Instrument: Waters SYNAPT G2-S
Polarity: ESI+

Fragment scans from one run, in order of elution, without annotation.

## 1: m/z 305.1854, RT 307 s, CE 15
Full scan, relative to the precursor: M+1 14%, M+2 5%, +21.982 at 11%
```text
119.048	10.9
120.084	19.2
124.076	13.8
126.031	7.5
138.092	13.8
153.018	20.4
154.022	29.6
162.089	9.0
166.091	7.2
178.057	10.6
180.101	100.0
181.106	9.7
209.874	39.8
220.106	9.1
```

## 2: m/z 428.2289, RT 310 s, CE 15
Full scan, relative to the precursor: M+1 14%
```text
135.959	3.7
163.107	2.2
185.077	28.7
224.125	3.4
242.109	2.2
259.891	4.4
278.954	4.9
326.013	2.3
345.143	4.7
353.227	3.1
402.420	4.5
403.283	2.6
404.161	2.4
428.230	100.0
```

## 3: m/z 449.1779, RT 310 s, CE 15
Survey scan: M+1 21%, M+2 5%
```text
130.090	45.8
174.072	90.1
184.784	71.1
195.064	50.6
196.008	45.8
203.060	60.1
284.293	47.4
308.686	45.8
346.113	44.3
353.871	44.3
360.959	44.3
388.046	58.5
449.173	77.1
449.184	100.0
```

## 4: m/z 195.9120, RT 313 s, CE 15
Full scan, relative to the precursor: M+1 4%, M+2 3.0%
```text
103.071	76.8
108.854	56.2
122.072	47.9
138.045	45.8
139.951	45.8
150.104	64.6
152.014	52.1
153.059	47.5
158.035	72.9
166.067	56.1
166.888	100.0
176.849	85.4
179.162	81.2
186.177	45.8
```

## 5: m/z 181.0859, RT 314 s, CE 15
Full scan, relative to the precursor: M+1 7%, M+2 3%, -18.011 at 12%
```text
109.067	76.6
110.095	38.5
120.082	66.0
124.047	100.0
124.987	56.4
128.064	48.7
133.028	48.7
136.071	46.1
139.052	74.4
141.983	48.7
142.896	92.3
149.059	51.3
155.012	41.0
163.032	56.4
```

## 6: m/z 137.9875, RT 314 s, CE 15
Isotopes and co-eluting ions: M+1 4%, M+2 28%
```text
100.957	100.0
115.056	100.0
```

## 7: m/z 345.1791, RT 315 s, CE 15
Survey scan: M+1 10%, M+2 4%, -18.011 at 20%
```text
106.066	57.1
135.066	97.9
147.996	87.7
166.936	85.4
187.071	77.5
193.085	61.2
204.834	53.1
208.881	63.5
208.891	59.2
226.905	71.4
241.745	100.0
264.159	51.0
264.842	61.2
289.245	61.2
```

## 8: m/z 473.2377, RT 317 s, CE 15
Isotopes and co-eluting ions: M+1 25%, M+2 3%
```text
123.056	89.7
124.075	14.2
154.833	14.7
166.085	35.3
169.060	45.6
180.101	100.0
195.091	10.5
245.167	19.1
300.804	8.8
305.189	41.2
322.035	10.9
411.240	8.9
466.408	11.1
471.720	11.1
```

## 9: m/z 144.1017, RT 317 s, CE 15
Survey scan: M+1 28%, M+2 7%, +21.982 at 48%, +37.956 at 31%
```text
144.099	100.0
```

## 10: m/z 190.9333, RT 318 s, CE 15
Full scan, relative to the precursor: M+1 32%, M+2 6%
```text
103.055	29.1
105.069	30.9
106.066	34.5
107.047	34.5
109.026	41.8
122.073	52.7
123.029	58.2
132.059	27.3
148.052	56.2
149.058	30.9
151.054	49.1
159.072	100.0
167.923	54.2
178.157	43.6
```

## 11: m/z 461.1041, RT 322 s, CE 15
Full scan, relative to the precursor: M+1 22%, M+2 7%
```text
125.979	60.0
132.084	94.3
174.012	97.1
207.049	54.3
264.802	60.0
275.067	68.6
283.022	85.7
287.749	74.3
310.323	77.1
314.925	68.6
337.846	100.0
340.969	68.6
345.118	91.4
376.938	100.0
```

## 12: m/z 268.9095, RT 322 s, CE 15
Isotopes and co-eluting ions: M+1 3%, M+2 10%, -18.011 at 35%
```text
132.908	48.7
139.048	63.9
144.082	48.7
146.927	64.1
152.907	56.4
153.867	56.4
165.066	71.8
183.081	66.7
184.950	100.0
196.103	82.0
207.147	66.7
210.882	66.7
220.990	51.3
253.082	74.4
```

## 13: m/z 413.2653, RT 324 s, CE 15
```text
124.893	82.9
137.074	65.9
145.087	58.5
152.061	56.1
153.093	85.4
214.969	65.9
248.825	48.8
260.008	100.0
265.810	51.2
278.008	73.2
299.138	53.7
310.685	87.8
339.837	56.1
356.804	68.3
```

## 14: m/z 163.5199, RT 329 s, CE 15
```text
132.995	56.0
137.004	63.3
139.057	84.0
148.108	100.0
150.023	72.0
152.061	68.0
```

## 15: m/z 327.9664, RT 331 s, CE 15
```text
109.100	11.3
119.017	10.9
144.103	20.4
157.104	15.1
160.966	12.7
183.116	10.9
184.081	13.4
199.057	10.2
209.873	100.0
210.878	20.8
227.873	14.5
227.881	12.3
271.943	15.8
275.188	13.0
```

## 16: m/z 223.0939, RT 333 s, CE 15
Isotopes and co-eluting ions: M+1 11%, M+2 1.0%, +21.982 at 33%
```text
105.070	35.3
112.009	52.9
119.085	26.6
122.063	23.5
122.951	61.2
128.059	62.4
133.983	30.6
139.815	22.4
156.887	23.5
174.900	21.2
183.079	62.4
184.101	28.1
195.069	30.6
217.865	100.0
```

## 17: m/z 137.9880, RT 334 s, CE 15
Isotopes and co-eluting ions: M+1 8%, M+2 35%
```text
129.723	100.0
```

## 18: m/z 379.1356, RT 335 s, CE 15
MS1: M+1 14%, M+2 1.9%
```text
147.998	32.4
151.081	26.3
152.998	25.4
171.077	29.8
183.997	22.8
188.069	25.4
189.072	19.3
191.025	17.5
218.092	18.4
219.770	21.9
241.154	21.1
270.818	22.8
282.789	18.4
379.138	100.0
```

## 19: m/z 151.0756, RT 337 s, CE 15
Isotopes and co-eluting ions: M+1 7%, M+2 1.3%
```text
104.057	65.5
107.049	100.0
107.090	40.1
108.060	51.1
123.073	53.2
123.080	40.1
139.056	51.1
139.143	53.2
151.074	57.3
```

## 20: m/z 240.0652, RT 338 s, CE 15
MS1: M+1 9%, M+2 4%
```text
106.068	79.6
111.958	73.5
115.053	97.9
116.062	51.0
132.901	60.7
154.073	100.0
155.049	65.3
159.112	65.3
160.008	85.7
160.995	46.9
168.083	91.8
186.865	46.9
196.094	95.9
211.125	53.1
```

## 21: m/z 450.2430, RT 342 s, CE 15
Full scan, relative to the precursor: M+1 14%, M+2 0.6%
```text
156.991	3.1
159.075	3.8
160.816	5.1
170.895	2.3
191.976	3.8
264.962	2.6
289.109	2.6
338.095	2.8
357.996	3.1
365.160	2.4
376.743	2.6
399.261	4.0
420.268	3.1
450.246	100.0
```

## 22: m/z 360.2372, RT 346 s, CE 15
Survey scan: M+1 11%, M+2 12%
```text
135.080	67.3
135.116	64.9
135.120	100.0
149.095	96.9
157.100	59.0
158.045	61.3
163.149	73.2
165.091	55.4
171.125	53.4
213.080	83.1
235.006	53.4
243.137	81.1
305.797	65.3
360.239	86.3
```

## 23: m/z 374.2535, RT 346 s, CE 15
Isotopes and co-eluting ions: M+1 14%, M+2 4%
```text
107.088	72.4
118.075	59.6
120.082	80.9
132.082	74.5
135.940	72.4
174.056	68.1
213.994	89.4
225.106	89.9
263.092	59.6
270.080	100.0
275.039	87.3
314.879	59.6
324.739	66.0
345.055	74.5
```

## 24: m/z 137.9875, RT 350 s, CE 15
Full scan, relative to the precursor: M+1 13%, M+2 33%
```text
115.056	100.0
```

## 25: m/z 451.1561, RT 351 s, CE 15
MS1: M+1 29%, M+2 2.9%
```text
149.976	33.9
153.999	44.6
173.057	38.7
194.087	31.0
207.985	33.9
213.023	36.8
237.079	34.9
239.115	31.0
275.126	87.2
277.139	32.9
277.176	53.3
331.023	31.0
354.098	33.9
413.266	100.0
```

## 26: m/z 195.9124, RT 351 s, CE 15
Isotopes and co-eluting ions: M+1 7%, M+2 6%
```text
107.087	52.3
110.960	50.0
114.966	97.7
115.054	34.1
117.933	34.1
126.047	38.6
128.065	56.8
131.084	43.2
156.083	43.2
158.121	59.1
166.081	88.6
171.070	63.6
177.060	100.0
183.210	43.2
```

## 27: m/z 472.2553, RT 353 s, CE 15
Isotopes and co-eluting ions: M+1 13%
```text
119.085	4.4
180.099	3.6
180.106	5.1
209.096	5.2
269.335	4.0
287.964	3.5
347.375	3.5
362.995	4.0
366.165	5.1
379.118	4.8
421.779	5.1
433.283	4.9
458.359	4.1
472.255	100.0
```

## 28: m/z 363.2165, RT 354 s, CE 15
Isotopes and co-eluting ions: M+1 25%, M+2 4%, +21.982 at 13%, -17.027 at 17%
```text
109.067	57.4
144.058	47.5
153.068	63.9
163.113	98.3
180.045	73.8
208.002	65.6
211.010	54.1
251.087	49.2
258.159	90.2
261.133	100.0
279.172	49.1
323.080	49.2
329.391	68.8
351.371	63.9
```

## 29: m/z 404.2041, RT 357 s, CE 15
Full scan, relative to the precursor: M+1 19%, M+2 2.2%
```text
121.091	14.9
152.082	16.3
162.111	39.3
211.077	18.1
214.093	16.7
227.071	20.9
227.084	17.4
234.106	15.6
242.084	17.0
257.938	19.5
276.069	15.9
344.175	26.2
344.184	95.6
404.205	100.0
```

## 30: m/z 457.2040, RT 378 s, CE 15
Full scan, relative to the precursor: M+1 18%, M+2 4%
```text
201.054	4.9
218.098	5.6
280.912	4.5
281.167	30.2
281.173	100.0
282.177	15.6
283.183	8.3
283.193	9.0
317.182	4.5
321.132	4.1
395.749	4.2
```

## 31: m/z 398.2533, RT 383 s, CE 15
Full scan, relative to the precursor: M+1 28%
```text
105.069	11.4
163.104	12.1
184.122	9.8
199.845	13.5
202.131	9.8
217.154	12.1
236.063	10.0
250.157	9.5
318.109	100.0
319.107	18.3
322.139	97.0
322.144	31.0
342.166	9.5
398.258	19.1
```

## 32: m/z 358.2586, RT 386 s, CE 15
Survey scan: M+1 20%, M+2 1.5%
```text
107.083	19.5
133.981	20.2
152.057	13.6
157.103	17.4
168.140	13.6
198.132	15.3
216.004	15.7
230.994	15.3
239.096	13.9
244.810	14.3
314.229	16.7
329.068	36.1
341.128	100.0
358.259	33.2
```

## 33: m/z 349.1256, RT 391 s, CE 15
```text
109.983	22.9
119.050	24.2
135.079	53.6
161.094	43.1
170.100	30.1
181.098	49.0
191.084	22.2
202.032	28.8
216.837	56.9
241.090	22.9
253.195	28.1
293.080	41.8
293.133	100.0
328.096	24.8
```

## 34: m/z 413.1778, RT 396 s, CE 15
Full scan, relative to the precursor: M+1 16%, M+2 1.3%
```text
121.103	99.9
135.081	72.7
138.986	69.1
141.072	69.1
148.119	72.7
195.116	83.6
197.134	72.7
232.089	80.0
237.149	75.2
239.162	100.0
272.862	69.1
291.159	78.2
331.041	74.6
351.270	70.9
```

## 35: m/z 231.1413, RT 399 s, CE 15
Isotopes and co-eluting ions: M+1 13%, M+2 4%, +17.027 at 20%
```text
105.033	70.4
119.086	47.5
120.972	47.5
131.086	63.9
141.071	54.1
165.058	60.6
173.136	100.0
174.058	65.3
175.075	59.0
179.092	55.8
188.089	75.4
201.132	62.3
216.043	57.4
223.012	55.8
```

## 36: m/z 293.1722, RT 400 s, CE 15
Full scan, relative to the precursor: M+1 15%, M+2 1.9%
```text
104.921	100.0
121.063	22.1
145.099	28.9
155.090	23.8
165.076	24.4
167.087	42.6
169.098	41.4
179.086	22.9
182.108	23.4
183.115	52.7
195.117	28.3
197.995	19.7
222.137	23.8
266.076	23.8
```

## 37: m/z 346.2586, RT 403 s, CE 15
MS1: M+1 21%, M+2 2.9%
```text
119.084	39.1
121.065	46.4
130.080	50.9
135.080	38.2
147.082	55.5
152.986	37.3
169.099	80.9
169.204	41.8
222.062	47.3
226.166	49.1
271.066	45.5
330.082	40.9
332.052	100.0
346.259	89.1
```

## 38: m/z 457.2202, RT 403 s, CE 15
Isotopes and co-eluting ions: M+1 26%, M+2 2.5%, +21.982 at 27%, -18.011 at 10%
```text
119.050	29.3
177.054	27.4
251.180	26.1
283.186	100.0
284.192	25.1
289.988	25.5
292.989	26.8
323.956	24.8
341.031	34.4
341.990	28.0
373.161	29.3
376.978	58.0
395.200	26.1
417.034	67.5
```

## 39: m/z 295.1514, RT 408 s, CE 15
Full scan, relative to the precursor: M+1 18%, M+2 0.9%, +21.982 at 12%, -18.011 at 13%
```text
118.068	69.1
123.116	67.3
127.037	67.3
129.073	80.0
133.104	85.4
173.995	69.1
181.101	83.6
197.131	92.7
199.126	89.1
209.936	64.1
216.178	100.0
235.122	72.7
239.078	74.6
279.070	90.9
```

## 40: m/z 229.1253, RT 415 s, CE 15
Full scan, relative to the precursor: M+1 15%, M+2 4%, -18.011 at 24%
```text
100.956	12.3
110.999	100.0
112.998	12.7
115.054	16.2
118.065	23.3
119.084	18.9
132.092	12.7
147.081	17.6
169.109	30.8
171.100	20.3
184.107	11.4
186.125	14.5
187.085	16.3
206.228	19.3
```

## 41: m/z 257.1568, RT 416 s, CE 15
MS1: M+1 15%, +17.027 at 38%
```text
105.004	77.7
105.073	68.3
107.085	55.2
119.086	81.8
121.064	61.2
127.056	100.0
134.973	54.6
136.933	65.4
154.077	55.2
157.050	83.8
159.079	63.4
213.125	61.3
226.080	81.8
227.076	89.9
```

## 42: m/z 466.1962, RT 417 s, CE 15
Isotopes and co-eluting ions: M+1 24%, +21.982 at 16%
```text
145.066	42.3
180.097	46.5
197.134	52.1
227.183	69.0
261.082	70.4
271.206	42.3
291.120	78.9
294.175	46.5
296.153	63.4
340.281	77.4
385.127	42.3
392.135	42.3
426.209	42.3
449.143	100.0
```

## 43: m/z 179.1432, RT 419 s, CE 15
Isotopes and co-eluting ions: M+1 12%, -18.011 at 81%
```text
100.954	51.7
117.053	48.6
119.067	47.0
125.037	53.6
137.027	82.3
147.016	47.0
152.063	80.0
153.021	63.5
153.070	100.0
153.075	47.6
163.073	61.1
165.028	47.0
166.081	58.8
176.062	44.7
```

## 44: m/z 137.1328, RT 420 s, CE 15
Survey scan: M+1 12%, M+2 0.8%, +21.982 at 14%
```text
122.073	100.0
```

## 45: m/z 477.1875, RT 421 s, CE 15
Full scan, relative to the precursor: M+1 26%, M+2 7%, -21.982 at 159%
```text
131.084	88.0
177.187	100.0
184.992	58.2
246.121	88.0
261.712	44.8
292.029	89.6
303.192	44.8
319.862	55.2
334.844	59.7
346.957	50.7
354.188	46.3
372.861	79.1
384.143	47.8
467.399	49.2
```

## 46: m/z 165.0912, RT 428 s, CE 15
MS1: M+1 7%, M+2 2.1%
```text
102.093	39.5
106.063	65.8
120.080	60.5
124.966	76.3
128.060	60.5
135.014	47.4
139.054	73.7
140.062	42.1
153.071	42.1
154.080	100.0
```

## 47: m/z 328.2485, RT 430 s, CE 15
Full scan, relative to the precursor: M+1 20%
```text
118.121	45.0
125.869	60.0
126.884	90.0
131.966	37.0
155.083	39.0
161.853	83.0
167.144	37.0
185.152	83.0
204.053	79.0
228.112	42.0
249.828	39.0
260.824	40.0
266.331	63.0
309.911	100.0
```

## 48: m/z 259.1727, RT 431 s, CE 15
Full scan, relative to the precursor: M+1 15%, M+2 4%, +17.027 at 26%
```text
103.055	39.5
108.998	100.0
115.056	32.8
133.025	24.8
136.931	48.6
147.081	23.7
174.016	35.8
176.011	48.6
176.113	44.0
197.027	31.2
197.129	28.4
203.092	38.5
221.087	33.9
244.106	26.6
```

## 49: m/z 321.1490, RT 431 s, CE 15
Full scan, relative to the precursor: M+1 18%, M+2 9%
```text
142.076	48.6
150.040	47.2
155.084	41.7
156.097	40.3
161.095	43.1
162.087	75.0
164.108	62.5
164.124	41.7
173.138	100.0
175.078	44.4
176.145	51.4
198.088	54.2
201.026	45.1
321.150	51.4
```

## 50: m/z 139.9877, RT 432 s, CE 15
```text
111.057	100.0
115.056	57.5
```

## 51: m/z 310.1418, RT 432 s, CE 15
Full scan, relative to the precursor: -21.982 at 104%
```text
107.048	84.3
111.014	71.9
132.056	43.1
169.101	75.5
190.095	52.1
209.873	100.0
209.878	54.5
210.878	55.7
221.130	44.9
224.109	62.9
234.912	52.1
250.098	71.9
250.903	50.3
271.125	66.5
```

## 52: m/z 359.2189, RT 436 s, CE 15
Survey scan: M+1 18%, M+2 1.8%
```text
118.068	3.0
122.976	3.0
123.079	3.1
133.063	4.0
161.100	3.0
171.122	3.3
182.027	3.6
183.064	4.3
195.118	3.2
205.090	5.3
243.038	3.9
261.132	3.5
315.158	4.2
359.219	100.0
```

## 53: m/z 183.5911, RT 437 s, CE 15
```text
100.955	95.6
117.898	55.6
119.015	31.1
124.049	52.9
128.063	77.8
129.070	46.7
143.089	31.1
145.100	48.9
153.072	86.7
155.086	100.0
156.093	68.9
160.179	31.1
166.062	31.1
```

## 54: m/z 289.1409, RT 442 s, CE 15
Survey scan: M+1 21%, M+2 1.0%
```text
118.861	55.1
119.087	100.0
140.937	46.9
143.053	39.8
147.008	41.8
167.853	54.1
168.859	63.3
177.092	70.4
178.019	43.9
215.221	43.9
229.161	42.8
269.015	54.1
269.192	53.1
285.911	46.9
```

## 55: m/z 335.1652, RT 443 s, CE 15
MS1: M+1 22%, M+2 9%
```text
107.051	23.5
122.977	100.0
144.079	18.9
146.033	22.7
160.987	26.5
174.934	38.6
176.019	36.4
194.038	17.4
202.088	21.2
211.143	20.5
271.166	22.7
277.146	32.6
293.227	19.7
335.169	26.5
```

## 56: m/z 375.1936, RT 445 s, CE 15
```text
109.030	71.9
133.100	96.0
143.086	100.0
171.070	71.9
172.047	91.2
177.004	54.4
194.106	68.4
199.144	64.9
208.077	54.4
231.795	64.9
234.869	52.5
301.175	56.2
359.134	89.5
359.293	54.4
```

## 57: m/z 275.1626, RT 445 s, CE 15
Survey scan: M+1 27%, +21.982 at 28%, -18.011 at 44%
```text
121.016	13.9
135.080	15.0
141.068	13.3
143.090	22.2
145.063	23.9
151.922	15.0
162.010	16.1
171.036	17.2
174.860	22.2
174.974	19.4
195.070	17.8
201.045	100.0
218.933	25.6
247.119	12.8
```

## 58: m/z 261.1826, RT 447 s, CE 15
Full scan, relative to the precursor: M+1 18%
```text
135.062	64.1
147.081	100.0
152.072	45.3
160.989	50.6
161.000	45.3
164.068	62.2
169.104	49.1
171.992	49.1
174.016	88.6
174.985	75.5
175.018	88.6
191.076	47.2
192.022	56.6
235.076	73.6
```

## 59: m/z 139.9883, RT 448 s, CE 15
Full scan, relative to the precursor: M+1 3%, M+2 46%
```text
100.958	80.0
116.058	100.0
136.073	75.0
```

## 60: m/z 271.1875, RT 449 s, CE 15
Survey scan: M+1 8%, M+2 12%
```text
119.086	52.3
130.066	36.5
137.874	46.3
145.027	59.7
160.119	62.1
161.099	49.9
168.093	36.5
209.130	34.1
213.162	39.0
214.098	35.3
225.109	35.3
243.110	40.7
257.127	37.7
271.186	100.0
```

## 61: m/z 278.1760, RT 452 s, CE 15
```text
130.074	27.4
134.094	38.1
134.098	27.2
143.087	38.0
149.907	36.7
150.916	30.9
151.925	38.9
156.896	28.0
171.035	53.9
184.041	46.0
195.070	29.2
201.046	100.0
201.050	88.6
234.978	28.3
```

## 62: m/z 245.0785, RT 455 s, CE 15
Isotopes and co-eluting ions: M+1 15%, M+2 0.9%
```text
117.071	53.7
130.078	37.0
134.074	44.4
142.053	46.3
143.090	37.0
151.112	66.7
154.072	42.2
159.115	40.7
160.110	62.9
173.990	42.1
175.113	66.7
206.992	62.9
231.174	100.0
233.081	51.9
```

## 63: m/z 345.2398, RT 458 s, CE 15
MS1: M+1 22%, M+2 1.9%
```text
112.989	75.8
119.859	100.0
128.971	68.2
157.067	51.5
166.065	65.1
166.074	57.6
179.071	57.6
209.933	50.0
218.182	54.5
220.156	66.7
261.149	50.0
324.214	83.3
331.906	87.9
345.238	93.4
```

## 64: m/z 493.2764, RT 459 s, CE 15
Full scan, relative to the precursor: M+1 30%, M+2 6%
```text
208.957	5.5
229.071	6.7
284.083	3.9
299.000	5.4
391.177	4.5
392.181	4.8
393.102	4.8
415.991	4.1
430.065	3.3
432.064	4.4
466.942	5.3
475.265	21.7
476.262	9.1
493.278	100.0
```

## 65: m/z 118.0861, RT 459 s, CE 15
```text
118.086	100.0
```

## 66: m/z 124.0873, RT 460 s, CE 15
```text
124.088	100.0
```

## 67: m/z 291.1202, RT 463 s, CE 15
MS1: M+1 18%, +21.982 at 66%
```text
111.043	54.5
111.082	54.5
124.088	45.4
132.981	75.0
145.106	95.4
163.055	50.0
171.119	63.6
177.074	63.6
179.150	51.8
191.118	59.1
232.994	56.8
248.114	52.3
251.042	52.3
251.180	100.0
```

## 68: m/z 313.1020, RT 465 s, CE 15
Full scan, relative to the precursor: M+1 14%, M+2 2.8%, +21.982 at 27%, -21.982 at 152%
```text
120.900	51.1
123.010	51.0
135.116	76.6
167.119	93.6
170.094	72.4
182.108	63.8
185.131	100.0
192.083	78.6
211.147	46.8
212.869	95.8
224.065	63.8
236.121	55.3
253.158	57.5
290.969	48.9
```

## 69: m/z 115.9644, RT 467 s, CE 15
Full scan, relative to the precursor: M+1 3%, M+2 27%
```text
115.846	100.0
```

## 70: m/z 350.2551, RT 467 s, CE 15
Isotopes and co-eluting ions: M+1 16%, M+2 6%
```text
115.059	100.0
115.092	94.3
120.075	35.8
134.986	39.6
137.966	56.2
147.115	37.7
149.874	35.8
166.076	64.2
171.116	34.0
184.048	60.4
241.011	64.2
282.034	79.2
290.104	35.8
310.077	66.0
```

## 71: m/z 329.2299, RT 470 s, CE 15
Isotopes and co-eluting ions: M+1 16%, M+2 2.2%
```text
131.046	5.7
143.087	3.4
157.089	3.5
167.072	5.2
191.112	3.7
201.037	3.8
264.805	3.7
268.265	6.9
268.325	6.0
272.959	4.0
298.892	4.2
310.732	3.8
329.226	52.5
329.233	100.0
```

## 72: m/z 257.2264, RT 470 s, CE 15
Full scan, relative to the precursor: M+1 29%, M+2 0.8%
```text
105.069	49.0
118.072	96.1
123.082	43.1
131.088	72.6
155.088	54.8
157.066	62.7
161.134	45.1
167.128	100.0
172.988	54.9
175.147	82.4
177.858	52.9
201.948	58.8
209.807	70.6
257.229	54.9
```

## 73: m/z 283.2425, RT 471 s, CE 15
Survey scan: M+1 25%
```text
107.087	100.0
130.827	75.5
137.008	68.9
143.084	71.1
145.010	75.3
145.101	85.8
150.046	71.1
151.070	50.8
157.891	62.2
172.072	51.1
173.022	95.6
211.140	68.9
214.103	84.4
270.071	53.3
```

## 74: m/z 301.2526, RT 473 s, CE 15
```text
141.069	100.0
141.864	36.0
145.076	34.5
173.132	79.3
178.072	41.4
181.104	36.2
183.119	37.9
187.109	51.7
198.934	62.1
203.871	39.6
212.237	36.2
223.807	36.2
257.229	39.6
285.163	34.5
```

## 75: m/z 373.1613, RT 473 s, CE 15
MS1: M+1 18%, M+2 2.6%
```text
122.973	14.5
139.043	26.4
157.005	30.6
165.057	17.3
169.103	19.0
184.211	15.7
202.034	19.0
227.107	14.0
234.823	15.5
244.808	14.9
247.062	19.8
254.248	100.0
254.255	45.1
303.185	21.5
```

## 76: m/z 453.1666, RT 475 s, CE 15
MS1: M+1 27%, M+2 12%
```text
172.148	29.2
227.225	35.8
235.924	28.6
288.739	29.2
289.206	27.3
293.147	30.6
304.701	41.6
330.213	27.3
341.321	33.2
352.233	30.6
382.246	35.1
387.868	33.8
407.027	39.0
453.169	100.0
```

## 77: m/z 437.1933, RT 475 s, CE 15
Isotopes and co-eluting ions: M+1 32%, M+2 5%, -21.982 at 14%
```text
120.989	6.8
122.057	5.4
162.054	12.3
172.866	9.3
184.891	8.1
196.041	8.7
249.031	5.5
355.001	5.7
374.093	11.0
379.283	5.3
381.923	5.1
405.932	9.6
435.109	5.3
437.195	100.0
```

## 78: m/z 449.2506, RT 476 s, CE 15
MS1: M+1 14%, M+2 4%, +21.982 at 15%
```text
122.115	13.2
145.105	16.0
169.044	14.1
199.147	10.5
307.119	11.9
311.129	23.3
327.996	28.8
350.210	12.8
380.400	12.3
395.125	12.8
398.846	11.4
410.183	15.5
431.240	66.7
449.250	100.0
```

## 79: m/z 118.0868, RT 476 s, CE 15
```text
117.069	100.0
```

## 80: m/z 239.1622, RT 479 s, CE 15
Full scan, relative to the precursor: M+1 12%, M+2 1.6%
```text
105.072	94.3
155.088	57.0
156.040	65.6
156.094	64.9
161.058	40.0
165.093	40.0
165.976	65.7
168.013	80.0
186.055	74.3
191.886	100.0
194.097	57.1
196.035	65.7
225.124	54.3
```

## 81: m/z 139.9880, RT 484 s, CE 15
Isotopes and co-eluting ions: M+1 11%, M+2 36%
```text
102.843	100.0
128.069	81.4
```

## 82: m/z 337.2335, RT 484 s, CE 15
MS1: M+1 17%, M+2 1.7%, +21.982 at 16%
```text
143.073	5.9
149.062	7.3
154.066	8.9
162.862	5.6
230.062	17.8
231.106	5.6
232.234	100.0
263.085	9.9
269.172	4.9
287.249	6.6
294.215	14.2
318.344	8.6
321.738	6.3
337.235	58.8
```

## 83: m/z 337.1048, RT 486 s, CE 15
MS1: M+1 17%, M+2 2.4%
```text
128.108	14.6
147.083	14.2
218.974	15.0
219.111	22.7
254.116	16.6
260.920	21.1
265.761	15.8
290.075	17.8
297.026	14.2
317.970	28.3
325.122	14.6
327.684	16.2
330.003	13.4
337.104	100.0
```

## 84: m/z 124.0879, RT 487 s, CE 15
```text
111.572	80.6
119.043	100.0
```

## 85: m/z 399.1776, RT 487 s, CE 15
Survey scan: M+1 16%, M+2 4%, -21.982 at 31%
```text
121.102	24.6
153.063	14.8
169.046	21.3
253.858	22.1
268.128	18.0
273.069	21.3
284.789	35.3
307.113	15.6
321.211	19.7
337.100	23.8
340.096	22.1
364.825	16.4
383.233	18.8
399.179	100.0
```

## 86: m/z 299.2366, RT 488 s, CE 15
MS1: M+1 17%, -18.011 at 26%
```text
104.070	26.4
118.957	43.1
119.082	34.0
128.058	47.2
136.088	34.0
142.080	49.0
149.107	49.0
158.976	62.3
176.119	100.0
200.136	37.7
212.084	43.4
212.107	43.4
222.162	28.3
273.121	30.2
```

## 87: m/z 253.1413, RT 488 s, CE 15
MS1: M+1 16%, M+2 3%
```text
121.062	37.2
123.978	39.5
124.113	53.5
129.070	34.9
146.097	60.4
148.084	51.2
165.070	58.2
176.146	44.2
180.082	55.8
194.093	44.2
195.117	34.9
218.100	69.8
227.104	100.0
```

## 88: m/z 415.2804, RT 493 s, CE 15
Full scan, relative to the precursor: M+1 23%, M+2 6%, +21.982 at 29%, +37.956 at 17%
```text
115.054	45.8
143.083	62.5
164.921	50.0
200.892	33.3
218.778	35.4
236.078	43.8
238.886	54.2
255.218	41.7
323.278	35.4
339.090	47.9
362.941	62.5
366.209	75.0
396.302	54.2
397.326	100.0
```

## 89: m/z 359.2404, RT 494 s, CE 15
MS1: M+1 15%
```text
118.861	2.0
165.175	2.3
237.153	2.0
259.265	2.1
260.853	1.9
287.905	3.3
309.032	1.9
312.874	2.1
317.132	2.1
333.809	2.6
342.997	3.3
348.727	2.6
348.861	6.8
359.240	100.0
```

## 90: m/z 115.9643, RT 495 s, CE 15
```text
103.891	100.0
```

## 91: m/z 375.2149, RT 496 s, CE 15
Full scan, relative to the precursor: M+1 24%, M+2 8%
```text
101.063	31.0
153.863	24.1
154.987	41.4
172.070	27.6
182.056	27.6
184.890	36.2
236.833	32.8
246.866	31.0
250.145	39.6
256.235	32.8
281.976	63.8
285.303	32.8
297.239	65.5
362.097	100.0
```
